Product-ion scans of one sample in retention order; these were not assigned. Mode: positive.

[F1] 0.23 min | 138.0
m_z = np.array([95.0, 117.5, 104.0, 86.0, 108.5, 116.0, 96.5, 125.0, 87.4, 100.5, 126.5, 96.0, 118.0, 108.0, 119.5, 118.5, 102.0, 97.0])
abundance = np.array([100, 79, 46, 29, 27, 20, 16, 16, 15, 13, 10, 8, 8, 7, 5, 5, 5, 4])

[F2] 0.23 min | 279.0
m_z = np.array([156.9, 158.9, 218.9, 200.9, 220.9, 203.9, 141.9, 160.9, 205.9, 143.9, 140.9, 202.9, 185.9, 125.9, 221.9, 176.9, 78.9, 142.9])
abundance = np.array([100, 63, 58, 33, 31, 28, 26, 19, 19, 18, 17, 16, 14, 11, 9, 8, 8, 7])

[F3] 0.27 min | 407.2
m_z = np.array([204.1, 85.0, 145.0, 205.1, 144.1])
abundance = np.array([100, 14, 12, 10, 4])

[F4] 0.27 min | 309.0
m_z = np.array([188.9, 170.9, 152.9, 190.9, 172.9, 154.9, 74.9, 206.9, 248.9, 76.9, 230.9, 250.9, 208.9, 189.9, 171.9, 137.9, 155.9, 173.9])
abundance = np.array([100, 97, 78, 33, 29, 22, 21, 15, 12, 7, 6, 5, 5, 4, 3, 3, 3, 2])

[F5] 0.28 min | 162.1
m_z = np.array([162.1, 102.0, 85.0, 103.0, 81.0, 79.0, 103.0, 104.0, 109.0, 60.0, 120.1])
abundance = np.array([100, 90, 61, 59, 17, 12, 6, 6, 6, 6, 5])

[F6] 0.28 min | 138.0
m_z = np.array([95.0, 117.5, 108.4, 104.0, 116.0, 86.0, 125.0, 87.4, 96.0, 118.5, 96.5, 76.9, 97.0, 99.4, 117.0, 126.5, 86.9, 109.5])
abundance = np.array([100, 84, 42, 37, 31, 30, 27, 15, 13, 12, 10, 7, 7, 6, 6, 6, 5, 5])

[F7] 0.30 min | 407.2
m_z = np.array([204.1, 85.0, 145.0, 205.1, 144.1, 206.1, 211.9, 146.0])
abundance = np.array([100, 15, 13, 11, 4, 2, 1, 1])

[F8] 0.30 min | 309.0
m_z = np.array([188.9, 170.9, 152.9, 190.9, 172.9, 154.9, 74.9, 206.9, 248.9, 76.9, 230.9, 208.9, 250.9, 171.9, 189.9, 155.9, 137.9, 173.9])
abundance = np.array([100, 85, 69, 30, 29, 20, 17, 12, 11, 5, 5, 5, 3, 3, 3, 3, 2, 2])

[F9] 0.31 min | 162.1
m_z = np.array([162.1, 103.0, 102.0, 85.0, 81.0, 79.0, 80.0, 157.0, 108.0, 82.0, 118.9])
abundance = np.array([100, 63, 53, 49, 23, 11, 7, 6, 6, 5, 5])

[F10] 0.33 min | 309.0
m_z = np.array([188.9, 170.9, 152.9, 190.9, 172.9, 154.9, 74.9, 206.9, 248.9, 230.9, 188.9, 208.9, 76.9, 250.9, 171.9, 186.9, 189.9, 79.0])
abundance = np.array([100, 92, 64, 32, 31, 19, 17, 17, 10, 7, 5, 5, 4, 3, 3, 3, 3, 2])

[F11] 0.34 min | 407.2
m_z = np.array([204.1, 205.1, 145.0, 85.0, 211.9, 270.9, 243.9, 193.9, 245.0, 226.9, 144.1, 272.0, 150.9, 175.9, 168.9, 146.0, 252.9, 228.9])
abundance = np.array([100, 13, 12, 11, 8, 7, 5, 5, 5, 5, 4, 4, 3, 3, 3, 3, 2, 2])

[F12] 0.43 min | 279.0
m_z = np.array([218.9, 156.9, 158.9, 200.9, 220.9, 202.9, 157.0, 203.9, 185.9, 205.9, 141.9, 117.0, 143.9, 203.0, 123.9, 125.9, 160.9, 213.1])
abundance = np.array([100, 73, 70, 44, 38, 28, 23, 21, 18, 17, 16, 13, 12, 10, 9, 9, 9, 9])

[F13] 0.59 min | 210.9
m_z = np.array([124.0, 117.5, 125.0, 134.9, 185.9, 168.9, 108.5, 95.0, 150.9, 86.0, 152.9, 116.0, 145.0, 132.1, 210.9, 116.4, 123.0, 146.0])
abundance = np.array([100, 85, 46, 44, 38, 35, 32, 30, 30, 29, 26, 26, 25, 24, 22, 17, 15, 14])

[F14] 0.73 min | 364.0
m_z = np.array([304.0, 305.0, 285.9, 274.9, 288.9, 243.9, 293.0, 257.9, 256.9, 261.0, 320.9, 239.9, 306.9, 183.0, 286.9, 306.0, 338.9, 270.9])
abundance = np.array([100, 40, 39, 34, 30, 27, 20, 17, 13, 12, 11, 11, 10, 10, 9, 8, 7, 7])

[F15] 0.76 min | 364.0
m_z = np.array([304.0, 305.0, 274.9, 285.9, 288.9, 243.9, 293.0, 257.9, 256.9, 183.0, 261.0, 286.9, 239.9, 320.9, 306.9, 338.9, 306.0, 270.9])
abundance = np.array([100, 47, 41, 34, 32, 24, 23, 19, 15, 14, 13, 13, 11, 11, 11, 9, 8, 6])

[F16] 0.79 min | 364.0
m_z = np.array([304.0, 305.0, 274.9, 285.9, 288.9, 293.0, 243.9, 257.9, 261.0, 256.9, 183.0, 286.9, 320.9, 239.9, 306.9, 306.0, 338.9, 150.9])
abundance = np.array([100, 49, 42, 36, 31, 26, 24, 20, 19, 14, 14, 13, 10, 10, 9, 9, 8, 7])

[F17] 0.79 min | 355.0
m_z = np.array([295.0, 251.0, 233.0, 277.0, 280.0, 296.0, 252.0, 214.9, 297.0, 235.0, 233.0, 234.0, 253.0, 137.0, 136.9, 118.9, 154.9, 196.9])
abundance = np.array([100, 44, 30, 13, 12, 10, 6, 6, 5, 5, 4, 3, 3, 3, 3, 3, 2, 2])

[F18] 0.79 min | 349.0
m_z = np.array([247.0, 210.9, 192.9, 229.0, 307.0, 167.0, 148.9, 289.0, 212.9, 212.0, 248.0, 265.0, 295.0, 168.9, 194.9, 154.9, 213.9, 118.9])
abundance = np.array([100, 83, 39, 33, 20, 18, 14, 12, 7, 7, 7, 6, 5, 4, 4, 4, 4, 3])

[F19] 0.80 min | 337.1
m_z = np.array([216.0, 197.9, 101.9, 179.9, 119.9, 98.9, 137.9, 201.0, 155.9, 195.0, 258.0, 197.0, 178.9, 199.9, 213.0, 196.9, 337.1, 180.9])
abundance = np.array([100, 68, 37, 32, 17, 12, 10, 9, 9, 8, 8, 7, 7, 6, 6, 6, 6, 6])

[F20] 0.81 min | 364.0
m_z = np.array([304.0, 305.0, 274.9, 293.0, 288.9, 285.9, 243.9, 183.0, 257.9, 261.0, 256.9, 286.9, 239.9, 306.9, 306.0, 338.9, 150.9, 320.9])
abundance = np.array([100, 54, 54, 35, 33, 31, 28, 23, 20, 20, 17, 14, 13, 13, 11, 10, 10, 9])

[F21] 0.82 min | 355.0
m_z = np.array([295.0, 251.0, 233.0, 277.0, 280.0, 214.9, 296.0, 235.0, 297.0, 233.0, 252.0, 118.9, 196.9, 136.9, 154.9, 218.0, 137.0, 159.0])
abundance = np.array([100, 45, 28, 15, 13, 9, 9, 7, 6, 5, 4, 4, 3, 3, 2, 2, 2, 2])

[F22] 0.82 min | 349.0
m_z = np.array([210.9, 247.0, 192.9, 229.0, 307.0, 148.9, 166.9, 209.0, 150.9, 265.0, 168.9, 289.0, 212.9, 248.0, 211.9, 190.9, 193.9, 233.0])
abundance = np.array([100, 89, 58, 32, 19, 15, 13, 10, 10, 9, 8, 8, 8, 6, 5, 5, 5, 4])

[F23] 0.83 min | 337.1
m_z = np.array([216.0, 197.9, 179.9, 101.9, 119.9, 195.0, 137.9, 98.9, 201.0, 155.9, 180.9, 177.0, 116.9, 258.0, 200.9, 213.0, 199.9, 199.0])
abundance = np.array([100, 92, 42, 36, 20, 12, 11, 11, 10, 9, 8, 7, 7, 7, 6, 6, 6, 6])

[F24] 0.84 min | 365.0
m_z = np.array([304.0, 305.0, 274.9, 293.0, 243.9, 288.9, 285.9, 261.0, 256.9, 257.9, 286.9, 239.9, 168.9, 150.9, 306.9, 306.0, 183.0, 338.9])
abundance = np.array([100, 95, 82, 55, 44, 39, 36, 32, 29, 27, 19, 17, 16, 16, 13, 13, 12, 10])

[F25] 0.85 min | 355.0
m_z = np.array([295.0, 251.0, 233.0, 280.0, 277.0, 214.9, 296.0, 235.0, 233.0, 196.9, 297.0, 136.9, 118.9, 252.0, 137.0, 154.9, 234.0, 218.9])
abundance = np.array([100, 43, 26, 14, 13, 10, 8, 6, 6, 6, 5, 4, 3, 3, 3, 3, 2, 2])

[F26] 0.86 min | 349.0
m_z = np.array([210.9, 192.9, 247.0, 148.9, 229.0, 167.0, 211.9, 168.9, 307.0, 212.9, 289.0, 150.9, 209.0, 150.9, 214.9, 194.9, 118.9, 265.0])
abundance = np.array([100, 58, 41, 17, 14, 14, 12, 10, 10, 10, 7, 6, 5, 5, 5, 5, 4, 4])

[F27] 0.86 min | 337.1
m_z = np.array([216.0, 197.9, 101.9, 179.9, 119.9, 201.0, 98.9, 155.9, 195.0, 137.9, 197.0, 116.9, 218.0, 177.0, 199.0, 258.0, 135.0, 199.9])
abundance = np.array([100, 72, 33, 32, 13, 11, 9, 9, 9, 8, 8, 8, 7, 7, 6, 6, 5, 4])

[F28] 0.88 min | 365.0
m_z = np.array([304.0, 305.0, 274.9, 293.0, 285.9, 183.0, 243.9, 288.9, 256.9, 261.0, 286.9, 257.9, 150.9, 276.0, 306.0, 239.9, 338.9, 306.9])
abundance = np.array([100, 92, 90, 53, 44, 37, 33, 33, 32, 27, 21, 19, 18, 17, 17, 15, 15, 12])

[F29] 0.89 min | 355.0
m_z = np.array([295.0, 251.0, 233.0, 214.9, 233.0, 277.0, 280.0, 196.9, 296.0, 118.9, 154.9, 136.9, 235.0, 297.0, 172.9, 218.9, 167.9, 252.0])
abundance = np.array([100, 46, 29, 26, 15, 15, 13, 11, 11, 10, 8, 7, 6, 6, 5, 4, 4, 4])

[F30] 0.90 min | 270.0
m_z = np.array([210.9, 192.9, 148.9, 166.9, 257.0, 229.0, 210.0, 247.0, 195.9, 239.0, 150.9, 211.9, 237.0, 165.0, 79.0, 168.9, 201.0, 183.0])
abundance = np.array([100, 49, 43, 31, 29, 27, 20, 19, 14, 11, 11, 10, 8, 7, 7, 7, 6, 6])

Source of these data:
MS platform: impact HD
Sample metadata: run type: standard; material: chemical mixture standard (5 uM)
Project: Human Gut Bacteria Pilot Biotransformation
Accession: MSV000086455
